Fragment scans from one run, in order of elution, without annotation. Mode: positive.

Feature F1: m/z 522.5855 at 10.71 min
mass  RA [%]
123.100  18
184.890  33
193.112  18
226.954  28
231.244  18
265.129  20
270.315  63
285.913  18
320.866  100
358.373  19
376.768  26
388.855  39
390.867  39
404.324  22
456.842  28
504.049  20
519.349  32
519.400  22
519.476  26
519.860  22
520.336  19
520.584  57

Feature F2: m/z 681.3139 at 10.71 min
mass  RA [%]
158.964  13
226.953  13
291.166  11
503.249  23
504.249  19
505.222  12
521.286  10
549.287  49
550.290  33
559.267  27
560.282  12
575.273  12
577.277  12
578.285  12
587.293  11
593.277  100
594.281  52
595.278  14
635.288  12
636.287  20
678.450  16
679.344  36

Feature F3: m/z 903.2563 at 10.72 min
mass  RA [%]
226.953  13
362.927  5
483.214  14
484.220  6
528.256  5
541.222  60
542.227  29
543.223  8
555.240  8
556.245  86
557.250  45
558.253  7
581.253  7
582.250  5
611.265  12
612.267  10
613.264  8
655.290  98
656.295  100
657.299  46
658.303  12
901.276  16

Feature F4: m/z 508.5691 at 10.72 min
mass  RA [%]
158.962  51
205.148  56
228.239  61
254.304  44
256.297  85
271.319  41
284.323  75
306.904  43
308.206  44
327.213  43
371.804  44
395.330  42
420.353  43
444.274  44
463.404  51
465.388  48
466.383  100
467.323  69
468.335  46
469.362  68
506.519  76
506.573  54

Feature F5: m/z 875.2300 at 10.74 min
mass  RA [%]
519.252  24
534.266  40
559.269  30
559.318  28
566.892  32
591.294  48
593.318  39
609.309  100
610.304  59
633.310  94
634.313  43
635.322  26
637.309  89
638.295  51
643.297  25
659.303  33
725.359  39
770.186  31
787.202  64
788.194  32
829.207  38
847.243  24

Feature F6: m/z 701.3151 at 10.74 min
mass  RA [%]
158.964  16
226.953  32
362.928  16
430.918  41
482.211  13
484.225  14
498.900  13
509.197  32
541.220  29
542.221  15
555.240  21
556.241  40
557.252  13
559.270  14
587.277  15
598.261  13
599.263  22
609.252  13
655.289  23
656.297  100
657.301  86
658.307  26

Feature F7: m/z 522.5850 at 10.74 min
mass  RA [%]
163.206  52
182.892  42
184.889  100
252.876  79
270.314  66
320.868  85
321.866  35
332.286  35
366.862  34
371.159  39
388.856  51
409.185  39
436.712  39
447.349  39
455.315  44
456.267  54
457.041  35
464.737  46
465.531  42
519.301  38
519.337  49
520.577  46

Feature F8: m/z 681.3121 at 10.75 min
mass  RA [%]
369.202  23
455.388  15
494.279  16
501.228  20
503.245  49
504.245  18
549.284  43
550.295  21
559.274  67
560.271  45
565.281  17
576.278  16
577.289  28
579.285  15
587.263  18
588.267  18
593.275  100
594.283  42
595.288  26
607.286  30
633.311  17
679.345  63

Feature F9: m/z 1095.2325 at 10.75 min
mass  RA [%]
158.964  5
226.951  9
263.130  5
315.990  5
451.083  5
460.225  11
487.193  6
492.258  10
493.255  7
505.226  5
520.247  14
521.243  5
559.269  9
560.270  6
589.284  21
592.816  5
619.291  100
620.296  40
621.300  17
622.300  9
634.883  6
1067.257  5

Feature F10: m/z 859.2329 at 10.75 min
mass  RA [%]
226.953  25
243.947  10
430.909  9
493.253  10
520.236  12
595.256  10
610.284  11
650.159  10
676.177  11
714.160  12
766.227  13
767.228  37
767.567  10
768.219  30
809.236  10
810.229  13
814.219  19
854.259  12
855.272  100
855.464  12
856.275  42
857.254  21

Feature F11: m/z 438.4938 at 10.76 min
mass  RA [%]
158.967  27
185.890  28
186.218  30
214.257  100
215.259  40
232.897  27
242.283  31
243.888  24
248.884  37
250.204  24
288.922  26
311.324  29
330.201  30
363.288  26
375.320  26
413.383  27
435.350  24
436.102  28
436.501  29

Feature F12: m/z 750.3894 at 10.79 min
mass  RA [%]
158.960  7
226.951  6
295.218  5
334.212  4
356.303  4
383.737  4
447.072  5
474.912  4
498.838  4
539.232  4
612.240  4
687.307  4
693.350  7
694.354  4
709.380  100
710.384  50
710.492  5
711.383  63
712.383  26
713.391  7
747.358  5
747.834  8

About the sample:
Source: Cyanobacteria
Instrument: maXis
Preparation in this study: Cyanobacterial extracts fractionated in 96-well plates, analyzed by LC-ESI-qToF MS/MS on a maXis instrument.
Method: LC-ESI-qToF MS/MS, maXis
Study: Cyanobacteria
